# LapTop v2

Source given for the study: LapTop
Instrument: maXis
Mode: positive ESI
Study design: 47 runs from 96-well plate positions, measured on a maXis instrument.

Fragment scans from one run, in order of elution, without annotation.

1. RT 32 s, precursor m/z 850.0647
807.9960 100
246.9261 21
250.9233 18
809.0007 16
175.9930 15
465.0351 15
319.9312 15
510.8653 15
153.9836 14
689.1872 14
389.0524 14
409.9377 13
480.9981 13
155.9814 13
306.8995 13
257.9428 12
317.9288 12
676.0308 12

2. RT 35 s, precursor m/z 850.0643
807.9963 100
695.9883 14
675.9911 13
653.9285 12
567.0493 12
139.9895 11
808.1556 11
245.9334 11
676.0010 11
583.9731 10
125.9914 10
491.9809 10
655.9525 10
451.9671 10
391.9958 10
254.9716 10
319.9247 10
175.9868 9

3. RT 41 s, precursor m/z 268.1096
136.0627 100
119.0350 59
120.0345 15
129.0725 11
165.9921 11
137.0654 10
115.8963 10
138.0527 10
94.0420 9
123.0556 9
107.0524 9
106.0589 8
168.0455 8
109.0554 8
136.9172 8
263.0911 8
106.0752 8
158.0021 8

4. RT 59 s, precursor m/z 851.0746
807.9979 100
808.9956 50
675.9881 34
543.9528 21
429.9369 15
232.9175 14
479.3986 14
234.9625 14
368.9841 14
505.8792 14
359.9427 13
391.9366 13
572.0369 13
401.9603 13
452.9314 13
167.9346 12
515.5142 12
229.0651 12

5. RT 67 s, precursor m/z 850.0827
808.0006 100
808.9975 30
319.9303 12
124.8356 12
471.8914 12
516.0110 12
543.9591 11
267.1124 10
370.9579 10
111.9717 10
367.9879 10
529.2172 10
313.0473 9
675.9929 9
185.9454 9
245.9356 9
315.0243 9
320.9213 9

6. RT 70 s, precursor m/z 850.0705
808.0001 100
809.0023 19
808.1097 16
544.9414 8
807.6355 6
267.1060 6
295.1245 6
629.0433 6
700.1232 6
178.1965 6
299.1248 6
539.3111 6
655.0323 6
723.3812 6
404.0803 5
496.6586 5
567.2482 5
387.1014 5

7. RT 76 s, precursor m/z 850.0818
807.9973 100
675.9716 22
809.0072 16
175.9866 15
245.9365 14
543.9615 13
563.9831 11
810.0334 11
359.9399 11
171.9971 9
212.9093 9
458.9015 9
147.1829 9
254.9683 9
368.9727 9
653.4301 8
98.9823 8
361.0249 8

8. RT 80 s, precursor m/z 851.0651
807.9941 100
413.1286 11
807.7033 10
296.1263 10
807.3473 10
809.0128 10
640.6124 10
249.0870 9
333.9433 9
599.9753 9
598.1598 9
613.9822 9
385.1086 9
550.0085 8
581.4357 8
630.9100 8
293.0579 8
496.4814 7

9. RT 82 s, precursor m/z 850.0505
807.9909 100
809.0005 21
810.0185 20
675.9705 19
543.9495 16
355.1058 16
359.9338 15
183.9604 15
304.9829 14
563.9602 14
299.9235 14
657.9469 13
300.1058 13
126.0048 13
221.9491 12
264.0403 12
357.0004 12
409.2655 12

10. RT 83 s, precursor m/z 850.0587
807.9990 100
563.9697 33
431.9467 26
808.9983 26
675.9809 22
246.9168 20
584.9464 20
359.9527 20
319.9319 18
731.6309 17
786.8552 17
175.9869 16
520.0214 16
676.9749 16
558.9525 14
117.9521 14
297.9237 13
307.9770 13

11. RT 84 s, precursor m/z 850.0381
808.0035 100
850.0378 23
808.9952 15
809.0630 13
315.0244 11
674.0457 10
297.1367 9
605.4874 9
489.1049 9
631.9946 9
495.1530 8
749.8428 8
296.0237 8
578.5001 8
531.5393 7
595.0900 7
251.0903 7
257.0461 7

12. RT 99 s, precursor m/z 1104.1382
183.1000 100
184.1028 15
181.0849 11
119.0105 8
251.0964 8
694.9442 8
1039.9343 8
828.3259 8
59.9446 8
169.0523 7
165.0854 7
111.8454 7
569.1439 7
175.9181 7
872.0480 7
255.1524 6
273.0504 6
311.1115 6

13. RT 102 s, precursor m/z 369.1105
183.0995 100
209.1117 28
207.0597 22
213.1327 18
251.0177 18
266.0799 15
91.0557 15
141.0549 15
227.0201 14
125.0979 14
251.1028 14
317.2235 14
366.1552 13
200.9671 13
333.0971 13
121.0979 13
165.0889 13
275.0454 13

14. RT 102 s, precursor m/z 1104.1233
183.0995 100
184.1045 18
716.9397 12
943.9848 11
101.0486 10
183.1575 10
961.5399 10
341.1994 10
369.1140 10
165.0911 9
689.3987 9
561.0181 9
562.8707 9
181.0803 8
594.7697 8
237.0767 8
690.7569 8
944.1558 8

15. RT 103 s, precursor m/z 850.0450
807.9956 100
850.0389 34
809.0014 33
809.9962 18
562.9789 12
622.0151 12
509.0281 11
809.1163 11
674.8870 10
617.0308 10
619.5131 10
765.7722 10
183.1009 10
536.8705 10
473.0476 9
808.1143 9
808.2115 9
840.3538 9

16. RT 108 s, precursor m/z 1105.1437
183.0992 100
943.9962 19
181.0818 17
184.1023 11
237.0797 8
837.7849 7
175.2252 6
236.0642 6
243.0694 6
794.2911 6
837.9058 6
870.5572 6
929.0200 6
80.9268 6
120.8835 6
728.0308 6
1005.9598 6
838.4009 6

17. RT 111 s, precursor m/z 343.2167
183.0999 100
184.1016 12
181.0878 12
149.1508 8
94.9118 7
97.0762 7
105.0341 7
118.0471 6
185.0571 6
182.0208 6
214.1384 6
195.0767 6
328.1578 5
49.9810 5
154.8731 5
165.0889 5
297.0612 5
156.0608 5

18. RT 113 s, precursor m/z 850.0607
808.0023 100
809.0060 38
543.9606 26
411.9422 23
227.9239 22
675.9800 22
635.9703 22
328.9690 20
429.9454 19
451.9503 16
202.9766 15
607.9023 14
679.6904 14
245.9348 13
249.7780 13
453.0375 13
329.9833 13
153.0055 13

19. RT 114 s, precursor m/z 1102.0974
183.1006 100
943.9933 32
181.0822 25
184.1006 24
945.9965 13
310.1234 13
710.0507 11
369.1066 10
295.1383 9
182.0934 9
201.1111 9
185.1032 9
720.6189 9
103.0778 9
785.4557 8
798.5345 8
184.1358 8
822.0143 8

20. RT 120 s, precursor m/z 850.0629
807.9973 100
808.9997 28
545.4427 10
369.1183 8
217.0408 7
435.9864 7
387.0505 7
419.0794 7
631.5444 7
663.1138 7
291.0934 6
675.9634 6
663.5389 6
665.0048 6
477.0547 6
565.0573 6
382.1678 5
810.0191 5

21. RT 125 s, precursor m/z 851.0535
807.9999 100
809.9927 15
440.9953 12
808.9943 11
851.0511 11
492.0860 10
497.8995 10
563.9839 10
703.8894 10
529.3812 9
544.9777 9
621.1668 9
655.9885 9
668.5059 9
269.0396 9
568.9868 9
431.0297 9
511.5118 9

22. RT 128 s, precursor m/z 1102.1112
181.0824 100
183.0973 76
182.0886 23
685.3262 14
185.1056 14
841.9800 13
299.1176 13
706.8896 13
257.1319 13
643.5948 12
789.9866 12
351.2225 11
660.2333 11
309.0978 11
247.8736 11
265.1495 11
428.0254 10
1051.9541 10

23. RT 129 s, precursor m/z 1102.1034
181.0838 100
183.1018 37
177.0566 15
255.0887 14
699.9592 14
598.1055 13
185.1029 12
355.1166 12
182.0915 11
370.1497 11
487.0130 11
730.8392 11
731.0327 10
549.1593 10
522.0768 10
816.8555 10
183.0604 10
374.9630 10

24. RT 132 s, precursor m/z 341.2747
181.0828 100
183.1013 34
163.0725 24
182.0835 23
339.1430 15
184.1060 14
207.0452 14
155.0711 12
141.1305 12
167.0749 11
220.0687 11
253.1867 11
258.1151 11
305.7298 11
258.9624 10
336.1818 10
180.0488 10
198.8807 10

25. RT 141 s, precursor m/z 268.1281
206.1180 100
250.1519 83
107.0523 79
109.0969 64
131.8297 64
70.0653 63
250.1267 63
233.1067 60
151.9813 54
163.0688 54
188.1074 54
156.9763 53
251.0900 53
119.8776 52
266.2776 52
92.0603 50
151.0755 50
169.8625 50

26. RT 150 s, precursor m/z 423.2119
223.0933 100
225.1095 69
139.0425 16
226.1156 15
224.0959 11
122.0955 7
232.0724 7
141.0548 7
359.6614 7
125.0622 7
126.0716 7
149.0571 7
318.1447 7
359.3526 7
423.2090 6
190.9738 6
208.0682 6
211.0567 6

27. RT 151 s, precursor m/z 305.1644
137.0594 100
122.0347 64
154.0677 21
138.0661 20
151.0387 20
153.0698 20
181.0641 19
122.0538 19
183.0711 17
107.0460 17
94.0416 16
187.0742 13
139.0778 12
165.0170 12
158.0743 11
164.0324 11
197.0857 11
202.0197 11

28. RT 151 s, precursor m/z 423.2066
223.0936 100
225.1099 60
139.0375 14
224.0941 11
226.1088 8
123.0477 8
207.1008 7
140.0399 7
141.0453 7
133.0654 6
225.0554 6
230.1012 6
171.0488 5
220.0448 5
163.0330 5
85.0111 5
141.0642 5
182.1064 5

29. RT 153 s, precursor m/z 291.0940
123.0435 100
139.0371 49
179.0696 24
119.0492 22
105.0311 17
121.0693 16
141.0470 16
207.0621 15
99.0851 15
127.0448 15
183.0954 15
143.0600 14
117.0705 14
197.9870 14
227.1607 14
111.0493 13
225.9634 13
178.9670 13

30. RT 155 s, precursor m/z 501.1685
299.1429 100
299.1059 84
471.1089 81
317.0843 72
162.1103 70
125.0200 69
296.0460 62
196.0695 61
220.0658 61
255.1145 60
369.1292 59
281.0238 58
265.1108 57
293.0952 57
370.1347 57
137.0617 56
144.0799 56
193.1428 56

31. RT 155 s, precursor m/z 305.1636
137.0583 100
94.0400 53
122.0361 48
152.0629 20
153.0702 19
123.0428 18
182.0671 14
197.0555 13
241.0892 13
138.0631 12
181.0658 11
169.0674 10
170.0726 10
258.0896 9
208.0539 9
181.1070 8
228.1059 8
91.0538 7

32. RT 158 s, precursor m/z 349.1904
185.0812 100
153.0545 95
125.0593 77
154.0618 54
110.0374 28
170.0557 26
111.0445 24
139.0425 19
186.0846 17
95.0180 12
126.0655 11
95.0339 10
155.0689 8
167.0697 7
69.0586 7
162.0649 7
292.1157 7
179.1136 7

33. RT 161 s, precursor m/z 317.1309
182.0573 100
179.0345 70
197.0809 70
194.0595 68
178.0650 64
163.0364 48
204.0759 43
177.0576 38
192.0753 34
136.0487 32
149.0594 32
166.0603 29
175.0409 29
139.0745 29
165.0219 29
167.0717 29
170.0563 29
133.0275 28

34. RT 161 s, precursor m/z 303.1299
137.0605 100
122.0358 72
94.0417 27
153.0698 25
138.0638 25
181.0655 16
152.0631 13
170.0692 9
169.0654 7
213.0885 6
121.0642 6
103.0515 6
115.0543 5
193.0659 5
241.0891 5
242.0906 5
123.0386 5
154.0782 5

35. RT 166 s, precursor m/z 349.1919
185.0804 100
153.0554 98
154.0620 91
125.0584 67
110.0365 48
139.0379 38
170.0569 18
111.0430 17
126.0635 14
186.0826 14
155.0336 12
95.0154 11
140.0423 10
127.0400 8
152.0621 8
154.0327 7
123.0429 7
169.0508 6

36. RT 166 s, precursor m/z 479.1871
182.0570 100
194.0572 96
185.0793 81
197.0802 73
251.1252 72
209.0820 70
178.0627 63
167.0706 57
263.0923 41
179.0334 38
153.0547 36
166.0635 34
227.0912 32
179.0657 28
251.0966 27
125.0589 24
235.0946 24
236.0653 22

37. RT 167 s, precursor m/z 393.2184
209.0800 100
149.0219 60
211.0907 35
97.0430 31
209.1118 31
245.0855 29
148.1147 28
206.1133 28
307.1046 28
175.0882 27
182.0421 26
310.6800 26
175.0671 26
107.9078 25
160.0784 25
290.9204 25
103.8726 24
116.9882 24

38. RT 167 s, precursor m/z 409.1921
209.0765 100
210.0835 47
185.0027 36
391.1882 33
211.1034 30
349.1348 27
229.0799 26
104.1078 25
106.0690 25
123.0378 25
135.0826 25
202.0876 24
223.1076 24
260.1559 24
98.9980 24
159.0986 24
251.1301 24
56.0439 23

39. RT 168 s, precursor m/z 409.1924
278.1592 100
209.0741 57
173.0731 49
225.1127 40
407.1936 34
251.1254 31
221.0638 30
175.0798 30
325.1025 30
103.0816 29
177.0632 29
198.0821 29
231.0314 29
136.0613 28
225.1629 28
209.0385 28
184.0656 27
179.0654 27

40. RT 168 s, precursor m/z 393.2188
209.0786 100
149.0203 42
217.0639 33
181.0560 30
333.1366 29
313.1771 29
143.0528 27
192.0663 27
169.8831 27
191.0864 26
346.2166 26
105.0725 26
125.0822 25
100.9666 25
237.9958 25
169.0702 25
174.0817 24
125.1244 23

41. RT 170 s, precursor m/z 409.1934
278.1570 100
136.0603 86
362.1361 81
407.1880 79
109.0641 66
202.0848 61
209.0773 61
223.1042 60
401.1031 55
165.0938 54
178.0264 53
207.1481 53
165.0656 53
171.0775 53
187.0995 53
194.0972 53
203.0244 53
122.0603 52

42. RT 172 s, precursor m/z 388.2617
149.0954 100
95.0855 78
207.1392 66
119.0851 57
105.0716 41
161.1311 40
123.0785 38
149.0195 37
174.1043 37
163.1144 33
147.1207 32
189.1255 32
96.0860 27
107.0837 27
121.0630 26
151.0770 25
190.1447 23
121.1026 23

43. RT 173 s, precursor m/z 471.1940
283.1500 100
234.0838 58
284.1515 39
469.1634 31
232.0726 28
267.1545 28
438.1432 27
195.0639 23
149.0633 22
103.0555 21
183.0659 21
185.0457 21
204.0772 20
440.1636 20
181.0472 19
169.0910 19
158.9909 17
203.0331 16

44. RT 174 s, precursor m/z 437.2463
151.0410 100
209.0742 69
249.1223 55
181.0441 54
156.0832 43
111.0770 42
225.0719 42
109.0700 40
237.0522 38
135.0181 37
136.0367 36
116.9391 35
133.0364 35
145.1034 35
319.2598 35
420.2283 35
435.2725 35
251.0915 35

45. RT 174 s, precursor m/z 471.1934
283.1504 100
283.1119 34
284.1563 31
185.0428 29
265.1397 23
201.0398 21
232.0730 18
234.0851 16
469.1710 14
203.0502 14
219.0592 14
155.0711 13
347.1080 12
438.1451 12
207.0642 12
233.1311 11
189.0527 11
284.0858 11

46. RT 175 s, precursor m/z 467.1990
283.1520 100
281.1346 69
283.1133 57
279.1182 31
449.1645 22
265.1394 18
284.1524 13
282.1338 12
153.1278 10
250.0764 10
263.0820 9
173.9219 8
168.9282 8
114.9861 8
243.1562 8
280.1125 8
281.0933 8
114.0540 8

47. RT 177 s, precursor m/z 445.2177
265.1436 100
159.1167 41
193.0868 40
175.0753 37
147.0799 35
159.0798 34
187.1111 30
247.1307 30
145.1016 29
229.1238 27
105.0702 25
201.1276 24
119.0864 19
266.1472 19
217.1236 17
199.1099 17
128.0608 16
111.0440 16

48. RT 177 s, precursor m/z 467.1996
283.1513 100
281.1351 72
265.1375 30
209.0744 25
283.1171 24
193.0853 23
153.1249 22
449.1780 19
135.1166 17
279.1197 16
239.1263 15
251.1306 15
282.1410 14
83.0316 11
397.2059 11
190.7760 11
295.1100 11
111.0434 11

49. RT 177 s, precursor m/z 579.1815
181.0490 100
323.1481 81
321.1357 79
283.1510 79
307.1182 52
577.2020 51
281.1279 50
295.0901 49
279.1259 48
325.1583 48
307.1443 47
98.8656 40
219.0168 38
282.1223 38
309.1818 38
342.1476 38
324.1019 36
160.9325 36

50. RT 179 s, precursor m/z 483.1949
481.2609 100
265.0870 18
137.0600 18
297.1143 8
253.0871 8
281.1287 8
179.0802 7
283.1511 6
271.0933 6
227.0679 6
163.0762 5
197.0676 5
235.0783 5
221.0828 5
222.0689 5
209.1010 5
267.1148 4
275.0739 4

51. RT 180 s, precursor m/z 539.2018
137.0588 100
523.2708 98
283.1508 97
281.1336 81
175.0364 77
151.0351 63
181.0505 61
165.1246 52
297.1735 52
167.0708 50
323.1488 43
282.1316 41
309.1366 41
279.1015 40
264.0821 39
337.1277 37
339.1666 37
170.0492 36

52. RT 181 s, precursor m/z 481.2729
137.0610 100
297.1132 34
122.0363 34
265.0864 26
225.0944 19
211.0752 17
237.0868 17
222.0694 16
238.0893 16
194.0734 15
179.0863 15
138.0642 14
224.0815 14
298.1121 13
223.0739 13
205.0643 12
266.0944 12
285.1154 12

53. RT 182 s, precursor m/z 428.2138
184.0731 100
104.1066 50
124.9995 42
245.1374 15
107.0852 14
166.0632 13
410.1891 12
186.0740 11
185.0749 11
173.0928 10
125.0911 10
154.1168 9
156.1055 8
171.1349 8
124.0768 8
241.0614 8
123.9638 8
220.1690 8

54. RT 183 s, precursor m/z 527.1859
525.2856 100
267.1557 70
281.1359 58
283.1511 25
271.1140 21
317.0783 15
282.1345 11
268.1588 11
151.0425 10
295.1517 9
154.1198 8
281.0981 8
297.1675 8
167.0676 8
297.1294 8
279.1241 7
280.0811 7
475.1149 7

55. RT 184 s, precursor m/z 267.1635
115.0537 100
128.0620 92
170.0741 86
117.0691 71
187.0740 71
141.0702 67
249.1120 60
159.0810 57
171.0799 52
144.0554 48
160.0542 47
175.0727 47
158.0697 43
189.0532 41
169.0620 41
172.0467 41
173.0613 38
157.0665 36

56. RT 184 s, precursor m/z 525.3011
267.1554 100
281.1362 97
283.1492 45
137.0586 41
268.1593 31
271.1183 28
279.1202 25
282.1389 19
177.0530 18
279.1599 17
291.1237 17
181.0464 17
298.1279 16
177.0891 16
323.1481 16
284.1536 15
312.0837 15
151.0356 14

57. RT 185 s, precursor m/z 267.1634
115.0547 100
116.0625 80
141.0703 78
128.0618 77
129.0694 76
159.0805 59
249.1124 52
187.0753 48
144.0579 45
157.0638 42
203.0704 42
204.0780 42
161.0590 36
171.0444 34
145.0644 32
170.0710 31
103.0536 27
142.0753 27

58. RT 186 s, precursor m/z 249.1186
115.0543 100
128.0621 66
141.0697 65
157.0649 39
129.0690 38
117.0696 31
173.0591 29
116.0613 27
144.0569 27
171.0443 23
127.0536 23
159.0805 21
187.0750 19
205.0851 19
204.0752 19
161.0602 18
131.0495 17
143.0480 17

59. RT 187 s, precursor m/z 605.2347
279.1429 100
249.1094 77
323.1403 75
189.0533 72
295.1534 69
591.2009 65
307.2093 64
397.1226 62
445.1648 58
211.0758 57
321.1294 56
117.1262 54
305.1551 53
324.1819 51
365.1575 51
212.1351 50
307.1588 48
182.0932 48

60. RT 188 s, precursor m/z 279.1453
115.0534 100
211.0751 71
107.0480 45
129.0680 44
128.0631 39
116.0601 38
225.0910 32
237.0918 31
165.0697 31
199.0729 22
189.0715 20
223.0759 20
117.0683 20
167.0840 20
195.0822 19
155.0856 19
194.0707 18
141.0696 18
